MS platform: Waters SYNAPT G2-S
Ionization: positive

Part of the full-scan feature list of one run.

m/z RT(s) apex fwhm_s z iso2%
293.063 341 1.5e3 11 - -
236.149 341 8.1e2 5 - -
453.081 341 7.1e2 7 - -
227.129 341 6.7e2 8 - -
469.051 341 5.0e2 8 - -
197.053 341 4.8e2 16 - -
111.055 342 2.0e3 7 - -
378.982 342 9.3e2 7 - -
259.139 342 5.6e2 6 - -
157.061 343 2.6e3 8 - -
240.095 343 1.6e3 13 - -
164.995 343 1.0e3 6 - -
256.068 343 7.7e2 12 - -
199.022 343 5.6e2 11 - -
216.032 344 2.0e3 4 - -
186.087 344 1.9e3 5 - -
141.066 344 1.5e3 7 - -
262.038 344 1.3e3 5 - -
333.142 344 7.8e2 5 - -
206.045 344 6.8e2 15 - -
136.075 344 6.4e2 7 - -
307.140 344 6.3e2 12 - -
398.024 345 1.4e3 16 - -
201.073 345 9.9e2 6 - -
174.124 345 6.2e2 26 - -
323.112 345 5.9e2 10 - -
349.115 345 5.6e2 7 - -
355.263 346 1.7e3 5 1 -
221.129 346 1.1e3 14 1 -
144.045 346 1.1e3 7 - -
146.118 346 8.7e2 8 - -
159.029 346 8.4e2 12 - -
361.072 346 7.3e2 19 - -
294.180 346 6.4e2 8 - -
307.136 346 6.2e2 8 - -
114.091 346 5.3e2 17 - -
130.086 346 4.8e2 14 - -
132.102 347 1.9e3 7 - -
254.109 347 1.2e3 9 - -
373.274 347 9.5e2 5 - -
593.330 347 5.3e2 5 - -
116.050 347 5.2e2 6 - -
705.381 348 1.8e3 5 1 -
254.112 348 1.5e3 13 - -
280.166 348 9.7e2 24 - -
270.084 348 5.0e2 3 - -
269.111 349 1.3e3 8 1 -
146.081 349 1.2e3 9 - -
100.076 349 8.4e2 9 - -
277.154 349 8.0e2 6 - -
229.118 349 6.3e2 15 - -
304.165 350 2.6e3 9 1 -
293.122 350 2.3e3 12 1 -
309.096 350 1.9e3 11 1 -
252.064 350 1.2e3 4 - -
187.108 350 6.7e2 16 - -
279.170 351 9.4e2 15 - -
249.025 352 1.3e3 5 - -
253.130 352 1.3e3 8 - -
166.097 352 1.3e3 9 - -
227.043 352 1.1e3 5 - -
233.052 352 9.5e2 7 - -
194.042 352 7.1e2 7 - -
264.999 352 6.7e2 5 - -
186.106 352 5.1e2 6 - -
229.130 353 1.5e3 11 - -
189.087 353 8.4e2 14 - -
262.128 353 5.7e2 27 - -
227.138 353 4.7e2 27 - -
152.082 354 2.3e3 7 - -
261.123 354 1.6e3 12 - -
156.077 354 1.5e3 6 - -
180.077 354 8.8e2 8 - -
290.123 354 8.3e2 31 - -
220.069 354 7.0e2 6 - -
331.079 354 5.0e2 12 - -
170.117 354 4.9e2 10 - -
187.046 355 6.6e2 9 - -
104.071 355 6.4e2 10 - -
262.126 355 5.2e2 11 - -
265.129 355 5.1e2 20 - -
343.064 357 9.9e2 16 - -
181.037 357 8.4e2 10 - -
271.060 358 1.5e3 9 1 -
282.181 358 7.1e2 13 - -
305.110 358 6.1e2 9 - -
125.071 358 6.0e2 15 - -
222.044 358 5.8e2 7 - -
230.114 358 5.1e2 9 - -
283.140 359 2.5e3 22 1 -
239.139 359 1.0e3 11 - -
196.097 359 7.5e2 13 - -
252.159 359 7.4e2 10 - -
127.050 360 1.3e3 5 - -
153.041 360 1.2e3 5 - -
413.123 360 1.2e3 5 1 -
185.093 360 1.1e3 9 - -
685.202 360 9.6e2 43 - -
200.103 360 8.8e2 4 - -
214.119 360 6.6e2 6 - -
